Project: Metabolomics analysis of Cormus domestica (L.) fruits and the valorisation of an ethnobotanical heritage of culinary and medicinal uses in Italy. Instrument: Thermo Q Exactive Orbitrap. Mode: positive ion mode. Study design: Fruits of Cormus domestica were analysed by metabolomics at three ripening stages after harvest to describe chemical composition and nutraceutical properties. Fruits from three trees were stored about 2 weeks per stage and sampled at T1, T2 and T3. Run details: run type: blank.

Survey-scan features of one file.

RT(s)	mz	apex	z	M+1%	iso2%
549	235.1692	1.9e6	-	-	-
549	238.2162	4.5e5	-	-	-
550	143.0335	4.1e5	-	-	-
550	255.1353	2.7e5	-	-	-
550	317.2085	2.8e5	-	-	-
550	365.1357	2.3e6	1	20	-
550	331.1877	1.3e6	1	22	-
550	309.1823	7.1e5	-	-	-
550	163.0752	6.6e5	-	-	-
551	293.2085	7.3e5	-	-	-
551	271.1666	1.5e6	1	21	-
551	161.0959	7.5e5	-	-	-
551	203.1065	4.5e5	-	-	-
551	338.2666	2.9e5	-	-	-
551	277.1796	2.5e6	1	18	-
551	145.0494	2.0e6	-	-	-
551	337.0747	9.8e5	-	-	-
551	241.2159	4.5e5	-	-	-
552	263.1979	7.9e5	-	-	-
552	162.9497	3.4e5	-	-	-
552	115.0387	4.0e5	-	-	-
552	127.0751	2.7e5	-	-	-
553	349.2347	5.8e5	-	-	-
553	337.1983	3.0e5	-	-	-
553	143.0337	3.9e5	-	-	-
554	149.0183	3.8e5	-	-	-
554	292.2246	3.3e5	-	-	-
554	115.0388	3.9e5	-	-	-
554	255.1351	3.3e5	-	-	-
554	287.1980	1.4e6	1	20	-
554	265.2159	6.1e5	-	-	-
555	378.3211	1.3e6	1	24	-
555	301.1773	1.2e6	-	-	-
555	119.0854	8.1e5	-	-	-
555	383.2765	6.2e5	-	-	-
555	240.2318	4.5e5	-	-	-
555	337.2347	3.1e5	-	-	-
555	281.1722	1.2e6	1	17	-
555	261.1247	7.2e5	-	-	-
555	259.1903	4.0e5	-	-	-
555	381.2507	3.8e5	-	-	-
556	273.2058	3.0e5	-	-	-
556	294.2403	4.8e5	-	-	-
556	237.1834	3.0e5	-	-	-
557	371.2765	3.5e5	-	-	-
557	305.1575	2.8e5	-	-	-
558	219.1741	8.9e5	-	-	-
558	311.2192	4.9e5	-	-	-
558	115.0387	3.5e5	-	-	-
558	267.1565	2.1e6	1	13	-
558	245.1745	4.2e5	-	-	-
558	415.3026	3.0e5	-	-	-
558	153.0700	4.8e5	-	-	-
558	286.3103	6.4e5	-	-	-
559	271.2266	4.9e5	-	-	-
559	116.9902	3.4e5	-	-	-
559	181.1585	3.2e5	-	-	-
559	257.2109	2.9e5	-	-	-
559	221.1508	1.2e6	-	-	-
559	149.0071	4.4e5	-	-	-
560	457.2769	8.9e5	-	-	-
560	115.0385	3.6e5	-	-	-
560	291.1930	1.2e6	1	18	-
560	338.2663	4.5e5	-	-	-
560	335.2192	3.9e5	-	-	-
560	243.1954	2.9e5	-	-	-
561	381.2609	2.0e6	1	19	-
561	343.1538	1.3e6	1	30	-
561	105.0334	4.3e5	-	-	-
561	241.1786	3.0e5	-	-	-
561	413.2869	6.9e5	-	-	-
561	381.1096	4.6e5	-	-	-
561	225.1481	3.8e5	-	-	-
561	115.0386	3.4e5	-	-	-
561	185.0571	1.2e6	-	-	-
561	222.1826	1.1e6	-	-	-
561	177.0910	7.2e5	-	-	-
561	268.1905	6.9e5	-	-	-
561	171.1377	5.0e5	-	-	-
561	360.1803	4.8e5	-	-	-
562	379.2452	2.6e6	1	22	-
562	200.2007	2.0e6	1	12	-
562	283.1878	6.7e5	-	-	-
562	307.1879	2.9e5	-	-	-
563	317.1509	2.8e5	-	-	-
563	220.1119	4.8e5	-	-	-
563	305.1509	2.5e6	1	18	11
563	255.1928	2.0e6	1	13	-
563	284.2219	1.3e6	-	-	-
563	349.1409	1.1e6	1	22	-
563	351.1478	5.3e5	-	-	-
563	149.0180	4.2e5	-	-	-
563	357.1647	3.9e5	-	-	-
564	177.1272	1.8e6	-	-	-
564	312.2531	1.5e6	1	18	-
564	298.2375	1.2e6	-	-	-
564	175.1116	1.2e6	-	-	-
564	193.1224	8.7e5	-	-	-
564	278.2111	5.0e5	-	-	-
564	233.2109	3.7e5	-	-	-
